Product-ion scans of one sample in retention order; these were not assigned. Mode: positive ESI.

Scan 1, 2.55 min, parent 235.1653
118.018:100 84.889:31 216.864:20 188.879:14 220.901:10 102.926:9 192.982:9 160.879:8 190.958:6 202.994:6 206.867:5 132.958:4 174.981:3 120.923:3 198.799:3 179.054:3 162.941:3 164.897:2

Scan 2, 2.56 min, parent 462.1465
358.837:100 340.929:52 148.932:24 90.917:13 324.981:13 224.970:12 166.970:11 72.954:9 400.031:9 373.903:8 429.098:8 341.879:7 342.932:7 315.943:6 329.959:5 359.929:5 355.923:5 302.953:4

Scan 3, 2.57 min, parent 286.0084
188.911:100 283.809:32 204.793:27 223.872:17 190.040:16 187.051:15 267.971:14 169.003:14 272.087:13 253.955:13 167.947:13 219.082:11 145.066:11 235.193:11 190.995:11 215.142:11 236.187:11 208.838:10

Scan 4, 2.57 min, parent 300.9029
272.995:100 255.004:74 183.964:63 201.817:41 286.878:31 240.932:28 269.027:25 237.036:23 227.202:21 213.026:20 190.009:19 258.947:19 214.007:19 204.047:18 173.834:18 211.811:17 158.935:16 186.037:16

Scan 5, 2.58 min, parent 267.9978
232.030:100 249.910:81 192.043:77 207.900:65 225.877:55 235.915:53 253.905:48 218.007:43 214.086:35 204.977:33 199.796:32 188.907:31 193.082:28 209.819:26 249.258:25 205.803:24 194.165:23 177.859:23

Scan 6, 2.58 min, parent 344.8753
326.938:100 216.972:58 271.065:44 245.934:44 309.010:41 233.120:34 300.935:34 228.180:33 287.136:32 262.119:32 278.257:31 264.210:29 284.175:29 291.143:27 248.236:27 331.112:26 283.276:26 273.326:26

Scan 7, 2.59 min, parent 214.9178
182.895:100 73.899:97 84.049:66 84.890:62 198.102:54 196.859:54 186.156:48 104.985:46 168.864:46 176.951:43 187.038:40 95.032:38 165.027:35 109.080:35 178.900:33 158.932:32 155.144:29 169.917:28

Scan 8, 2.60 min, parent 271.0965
167.939:100 192.041:26 235.001:26 171.967:25 189.955:24 69.969:20 163.913:19 162.998:18 252.994:15 207.008:15 206.123:15 224.890:15 208.906:11 155.862:11 181.087:11 210.090:10 173.905:10 207.946:9

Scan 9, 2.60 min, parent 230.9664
116.025:100 69.897:50 156.927:8 188.881:8 185.079:6 102.905:6 206.892:6 203.060:6 190.998:5 160.970:5 217.025:4 177.005:4 132.842:4 127.982:3 174.028:3 158.864:3 206.123:3 186.148:3

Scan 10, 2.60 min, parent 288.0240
188.861:100 206.921:45 269.944:44 144.904:40 225.914:25 273.940:24 256.103:24 191.034:18 243.910:18 206.033:14 192.089:12 242.150:11 170.904:11 267.904:11 200.065:11 193.062:10 209.021:10 213.974:10

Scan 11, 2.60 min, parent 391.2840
148.920:100 329.075:70 274.092:70 292.077:42 346.900:37 333.027:30 273.067:28 358.863:27 291.132:24 310.976:18 191.959:18 355.017:16 275.052:14 341.059:12 376.995:12 192.906:11 293.069:11 372.977:10

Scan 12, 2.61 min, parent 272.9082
192.017:100 255.126:75 174.014:71 227.060:58 155.965:55 164.917:49 225.084:40 237.029:38 191.159:38 69.897:31 71.968:29 128.039:23 213.969:22 193.053:21 207.082:21 201.057:20 244.985:15 164.093:15

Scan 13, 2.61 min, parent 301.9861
287.946:100 188.851:97 204.856:80 203.023:76 270.002:62 185.086:59 273.971:59 186.919:54 242.163:53 243.226:49 227.862:46 256.129:44 239.994:40 234.197:38 192.000:37 214.144:34 244.241:34 235.082:32

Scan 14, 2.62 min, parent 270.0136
252.048:100 209.193:42 233.890:34 193.202:27 210.992:25 210.247:23 180.105:23 211.855:22 188.017:22 215.098:22 195.176:20 179.028:19 197.894:19 197.073:18 69.993:18 224.024:18 220.009:17 172.045:16

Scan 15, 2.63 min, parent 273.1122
191.999:100 173.931:88 164.959:63 255.067:56 155.904:55 227.085:34 237.077:32 71.988:32 224.944:28 191.074:19 175.014:16 145.995:15 228.897:15 127.989:15 164.079:15 210.036:14 214.795:14 69.923:14

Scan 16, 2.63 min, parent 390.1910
273.074:100 290.977:77 192.024:37 174.022:9 209.956:6 255.088:4 256.126:4 245.111:3 155.973:3 274.072:2 272.316:2 229.100:2 174.974:2 211.140:2 327.961:1 290.067:1 247.028:1 294.169:1

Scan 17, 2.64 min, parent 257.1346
228.924:100 157.987:58 159.919:43 175.909:35 158.867:34 185.141:34 192.002:30 224.951:30 239.069:29 211.259:28 140.058:26 197.037:25 168.105:25 130.160:25 136.054:25 198.840:24 157.104:24 222.144:23

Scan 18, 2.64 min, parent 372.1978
273.039:100 255.037:43 274.960:10 276.001:9 284.229:8 227.149:6 237.077:6 256.994:5 278.224:3 282.797:3 116.087:3 224.995:3 277.212:3 229.107:3 285.900:3 279.833:2 271.317:2 247.990:2

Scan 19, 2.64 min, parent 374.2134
274.969:100 257.049:60 229.058:13 239.070:9 284.298:3 240.048:3 176.011:3 174.975:2 157.995:2 230.885:2 258.013:2 277.230:2 281.195:2 280.033:2 276.171:2 288.966:2 71.969:1 285.055:1

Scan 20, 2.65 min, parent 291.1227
191.946:100 273.031:39 173.983:25 155.962:15 209.960:13 128.031:7 174.934:6 146.057:6 244.990:4 255.027:4 256.071:4 259.061:3 126.062:3 211.064:3 143.911:3 209.228:3 277.012:3 156.980:3

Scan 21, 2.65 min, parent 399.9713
283.023:100 284.068:20 303.954:14 285.939:13 282.292:10 350.059:9 292.131:8 320.867:6 319.756:6 301.030:5 300.242:5 274.975:4 270.234:4 351.047:4 254.122:4 312.092:3 340.754:3 289.179:3

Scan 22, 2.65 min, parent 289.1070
274.976:100 257.085:98 229.060:75 271.012:65 189.777:59 191.981:38 175.959:35 239.069:35 157.927:29 71.932:24 171.981:20 193.050:15 194.059:14 173.947:13 240.087:13 211.061:12 227.114:12 243.129:12

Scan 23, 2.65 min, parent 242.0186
191.831:100 196.027:28 182.996:25 164.933:21 155.859:18 223.984:18 174.043:16 177.941:14 209.993:12 146.001:11 200.859:11 171.800:9 56.924:9 205.870:8 170.012:7 149.860:7 185.028:7 212.806:7

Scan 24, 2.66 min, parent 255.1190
162.908:100 218.988:96 208.930:96 180.844:95 184.968:91 236.770:90 192.074:81 148.957:71 204.945:68 135.033:65 192.976:60 177.010:54 152.935:51 155.956:50 225.067:49 156.917:49 191.013:47 196.905:46

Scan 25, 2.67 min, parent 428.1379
428.144:100 329.038:26 369.376:16 346.815:9 319.925:8 313.161:6 311.101:6 321.207:6 398.787:5 385.072:5 303.706:4 292.132:4 312.173:4 342.778:3 349.134:3 271.340:3 299.133:3 326.175:3

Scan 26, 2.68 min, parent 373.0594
274.024:100 284.176:83 256.072:54 272.972:54 276.124:51 329.061:42 355.019:34 283.270:32 242.082:31 259.715:29 258.018:27 277.091:26 301.243:23 255.180:22 285.085:21 359.053:21 227.753:19 275.042:18

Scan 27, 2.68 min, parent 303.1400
274.996:100 257.026:74 186.029:53 229.042:34 204.013:29 288.927:22 271.157:21 239.075:18 158.025:18 176.015:16 71.961:14 190.055:11 191.987:9 105.025:9 240.094:7 171.973:7 193.987:6 173.953:6

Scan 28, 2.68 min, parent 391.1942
274.093:100 291.986:83 273.089:53 328.957:52 148.966:48 290.975:44 192.051:41 332.962:27 346.889:27 358.958:26 192.980:21 173.916:11 376.923:10 241.893:9 274.971:8 341.148:7 310.898:7 293.130:7

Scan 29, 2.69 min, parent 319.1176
191.909:100 201.996:48 273.020:43 290.990:32 173.959:24 219.950:18 209.861:13 155.959:8 174.983:7 257.013:6 275.035:5 193.095:5 244.952:4 102.966:4 242.761:4 254.952:4 274.080:4 229.083:4

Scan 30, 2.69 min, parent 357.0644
257.881:100 275.898:60 213.872:56 298.677:54 233.125:49 228.054:46 248.726:43 268.295:39 283.049:38 222.123:38 270.336:35 227.174:34 312.797:32 240.787:31 262.836:30 282.086:28 232.059:27 204.868:26

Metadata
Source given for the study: grassland soil
Mass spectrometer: Orbitrap Fusion
Preparation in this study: Soil extracted with water; analysed by LC-MS on an Orbitrap Fusion.
Study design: Water extract of grassland soil from a prairie biological station was analysed by LC-MS as a tutorial dataset.
Run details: setting: prairie grassland; method: Orbitrap Fusion; material: soil; extract: water
Dataset: Konza Prairie soil LCMS analysis
